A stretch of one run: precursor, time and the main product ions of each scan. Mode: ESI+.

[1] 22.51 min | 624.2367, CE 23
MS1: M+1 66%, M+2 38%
82.0239 | 782
121.0062 | 907
133.1038 | 725
146.1478 | 808
164.9201 | 999
248.9685 | 894
398.2419 | 953
410.3637 | 768
427.7189 | 747
519.2669 | 839
615.5530 | 767
622.4431 | 904

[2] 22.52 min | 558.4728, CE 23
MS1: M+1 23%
71.5002 | 895
72.6528 | 962
72.8558 | 899
82.4829 | 873
103.7635 | 854
108.7724 | 971
228.5046 | 919
293.7217 | 999
399.8747 | 901
423.2141 | 849

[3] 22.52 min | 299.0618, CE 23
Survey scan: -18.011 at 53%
54.0204 | 510
56.9389 | 587
78.8739 | 531
105.9309 | 557
113.0606 | 662
186.7843 | 554
225.1273 | 999

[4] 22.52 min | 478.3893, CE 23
102.0705 | 999
120.1599 | 878
128.8314 | 903
360.1178 | 956
460.9266 | 831

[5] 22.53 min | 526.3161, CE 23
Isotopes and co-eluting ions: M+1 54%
64.9078 | 767
70.0648 | 803
194.1211 | 836
254.8044 | 743
363.8923 | 999

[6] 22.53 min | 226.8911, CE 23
54.9052 | 461
72.9253 | 524
76.0281 | 468
90.9766 | 999
103.9047 | 523
118.0969 | 539
159.0880 | 475
183.0536 | 596
226.8918 | 543

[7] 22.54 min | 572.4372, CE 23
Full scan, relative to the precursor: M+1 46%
67.0932 | 804
121.8702 | 954
121.9265 | 915
190.0365 | 839
305.3446 | 999
356.3252 | 856

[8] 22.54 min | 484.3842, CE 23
54.0589 | 534
90.9363 | 456
202.0889 | 999
208.0369 | 497

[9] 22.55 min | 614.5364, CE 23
156.1835 | 902
222.9311 | 757
357.0707 | 999
611.9681 | 894

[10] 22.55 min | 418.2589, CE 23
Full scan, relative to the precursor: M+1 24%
71.9401 | 218
80.8792 | 207
128.0165 | 194
148.0718 | 207
183.7830 | 185
203.0850 | 999
286.1633 | 181
300.0409 | 164
330.9890 | 177

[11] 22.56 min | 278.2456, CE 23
63.0816 | 920
73.9801 | 849
74.0880 | 821
87.9958 | 836
120.0374 | 812
143.9554 | 999
179.9900 | 918
249.0157 | 870

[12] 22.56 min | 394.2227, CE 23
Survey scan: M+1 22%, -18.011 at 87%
70.0455 | 918
158.0463 | 933
174.8282 | 942
286.2864 | 972
304.6803 | 999

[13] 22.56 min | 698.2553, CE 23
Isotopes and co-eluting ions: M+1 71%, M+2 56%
164.9211 | 490
221.0843 | 771
239.0954 | 880
295.1030 | 999
296.9668 | 433
369.1226 | 832
480.2267 | 463
695.7231 | 595

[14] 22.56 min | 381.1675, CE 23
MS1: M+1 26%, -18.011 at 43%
51.0751 | 35
152.9904 | 35
158.1981 | 39
259.2017 | 37
381.1673 | 999

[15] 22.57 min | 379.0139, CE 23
221.8817 | 999
291.2498 | 953
307.1736 | 989
333.7865 | 919

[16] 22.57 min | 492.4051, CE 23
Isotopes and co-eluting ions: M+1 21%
67.7872 | 763
88.9781 | 752
91.2369 | 690
102.2122 | 999
105.2372 | 717
109.3158 | 790
162.9252 | 740
272.4455 | 796

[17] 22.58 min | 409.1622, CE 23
146.8906 | 164
146.9494 | 161
215.0446 | 173
318.7904 | 312
336.8012 | 175
344.7365 | 170
409.1610 | 999

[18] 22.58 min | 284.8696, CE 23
66.0017 | 465
118.1221 | 436
120.8589 | 453
164.9204 | 999
270.3363 | 459
271.9330 | 495

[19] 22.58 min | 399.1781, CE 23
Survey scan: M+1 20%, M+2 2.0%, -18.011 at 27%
50.9402 | 13
105.8549 | 14
134.1174 | 12
168.1243 | 12
222.7556 | 14
386.1983 | 13
399.1776 | 999

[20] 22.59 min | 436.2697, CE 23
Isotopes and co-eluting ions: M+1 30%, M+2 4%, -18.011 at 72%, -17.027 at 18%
116.0182 | 918
174.0453 | 926
191.2305 | 999
198.7898 | 901
407.8804 | 975

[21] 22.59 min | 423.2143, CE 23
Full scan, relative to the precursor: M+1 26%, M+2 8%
74.0332 | 46
79.9710 | 44
81.9922 | 42
91.9311 | 48
131.8723 | 50
251.1017 | 47
423.2146 | 999

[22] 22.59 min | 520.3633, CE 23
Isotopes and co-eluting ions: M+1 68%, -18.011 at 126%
78.8915 | 503
85.0022 | 483
128.9438 | 465
166.0978 | 516
202.0889 | 999
210.1516 | 543
322.8773 | 505
349.2615 | 507
406.7012 | 434
423.0677 | 489
429.9984 | 549
438.4661 | 486
443.2771 | 469
450.7002 | 529
498.8518 | 494

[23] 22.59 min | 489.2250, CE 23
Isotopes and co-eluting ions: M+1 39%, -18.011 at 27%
138.0135 | 52
147.9174 | 55
171.7941 | 62
185.2399 | 47
202.0659 | 65
322.8642 | 47
396.4081 | 46
474.3904 | 52
489.2251 | 999

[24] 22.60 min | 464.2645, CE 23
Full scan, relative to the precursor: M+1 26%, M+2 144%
63.1378 | 911
81.9798 | 917
90.0477 | 999
98.7017 | 808
100.4448 | 857
108.1750 | 850
151.6228 | 951
204.3624 | 862
412.0072 | 864

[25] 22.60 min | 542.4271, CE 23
205.1366 | 662
316.1559 | 999
475.0127 | 673
528.2245 | 700

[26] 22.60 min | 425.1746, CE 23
85.0230 | 141
171.8755 | 157
213.0352 | 169
253.8161 | 171
288.1575 | 221
296.3615 | 174
425.1743 | 999

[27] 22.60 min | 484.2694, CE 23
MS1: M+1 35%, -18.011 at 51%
283.9441 | 348
333.3304 | 369
451.8545 | 384
484.2739 | 999

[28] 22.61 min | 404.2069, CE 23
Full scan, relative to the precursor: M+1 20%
53.6911 | 785
61.0121 | 834
66.6990 | 799
68.2533 | 715
68.9276 | 807
121.2538 | 742
131.2115 | 999
171.6674 | 752
203.9193 | 835
232.6914 | 840

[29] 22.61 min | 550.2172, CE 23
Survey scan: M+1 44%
60.4017 | 556
63.9821 | 535
70.2974 | 565
71.1991 | 518
71.6084 | 590
101.7641 | 604
141.2240 | 533
164.4628 | 544
191.6498 | 500
202.0889 | 999
202.6702 | 560
217.2666 | 539

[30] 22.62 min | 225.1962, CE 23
225.0430 | 321
225.0619 | 186
225.0901 | 169
225.1964 | 999

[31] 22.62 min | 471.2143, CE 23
55.8926 | 128
59.8919 | 135
62.0254 | 129
205.9861 | 148
252.0888 | 141
345.0231 | 154
427.9426 | 128
471.2141 | 999

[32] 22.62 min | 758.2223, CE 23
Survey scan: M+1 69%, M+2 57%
79.9594 | 38
80.9479 | 54
84.9898 | 41
156.1666 | 44
167.0556 | 78
188.0083 | 41
189.2245 | 42
202.0888 | 77
221.0849 | 129
225.0435 | 109
239.0952 | 252
281.0502 | 214
295.1038 | 70
299.0615 | 999
341.0202 | 69
344.9770 | 51
355.0700 | 495
359.0283 | 349
373.0784 | 47
397.7899 | 40
415.0363 | 394
429.0888 | 676
503.1075 | 641
758.2289 | 63

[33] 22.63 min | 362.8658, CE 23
58.0299 | 582
105.9543 | 602
175.9800 | 544
202.0889 | 999

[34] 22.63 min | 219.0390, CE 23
48.9342 | 193
168.8940 | 170
219.0382 | 999

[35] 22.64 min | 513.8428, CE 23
181.7807 | 999
441.0004 | 926
503.3849 | 833
505.8775 | 886

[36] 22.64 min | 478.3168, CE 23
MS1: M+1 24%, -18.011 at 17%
61.0191 | 529
62.8973 | 478
122.9491 | 534
153.9035 | 506
161.9697 | 465
197.7802 | 466
202.0657 | 999
384.8037 | 560

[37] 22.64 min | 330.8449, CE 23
68.0274 | 894
105.1018 | 859
301.0383 | 999

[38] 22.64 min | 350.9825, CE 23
60.0600 | 959
64.8952 | 906
125.1002 | 989
125.1149 | 906
205.1182 | 992
205.1770 | 873
247.8322 | 999
259.1093 | 821
277.6964 | 910
299.0628 | 959
338.9196 | 895

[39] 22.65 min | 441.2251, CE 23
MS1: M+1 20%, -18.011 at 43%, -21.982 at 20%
75.0625 | 27
85.0051 | 29
203.1529 | 28
218.2524 | 32
368.0388 | 26
441.2246 | 999

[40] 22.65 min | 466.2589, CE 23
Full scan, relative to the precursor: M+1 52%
54.0180 | 960
99.0077 | 920
113.9348 | 881
131.9775 | 919
177.9873 | 844
443.9694 | 999
460.4350 | 936

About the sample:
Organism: Homo sapiens
Mass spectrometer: Thermo Orbitrap Exploris 240
Preparation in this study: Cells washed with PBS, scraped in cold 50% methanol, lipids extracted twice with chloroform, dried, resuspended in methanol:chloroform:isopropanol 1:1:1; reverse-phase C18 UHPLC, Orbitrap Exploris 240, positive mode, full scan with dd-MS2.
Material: cultured fibroblast cells
Treatment: HCMV infection (TB40/E-GFP)
Time: 48 hours post infection
Strain: HFF-hTERT fibroblasts
Run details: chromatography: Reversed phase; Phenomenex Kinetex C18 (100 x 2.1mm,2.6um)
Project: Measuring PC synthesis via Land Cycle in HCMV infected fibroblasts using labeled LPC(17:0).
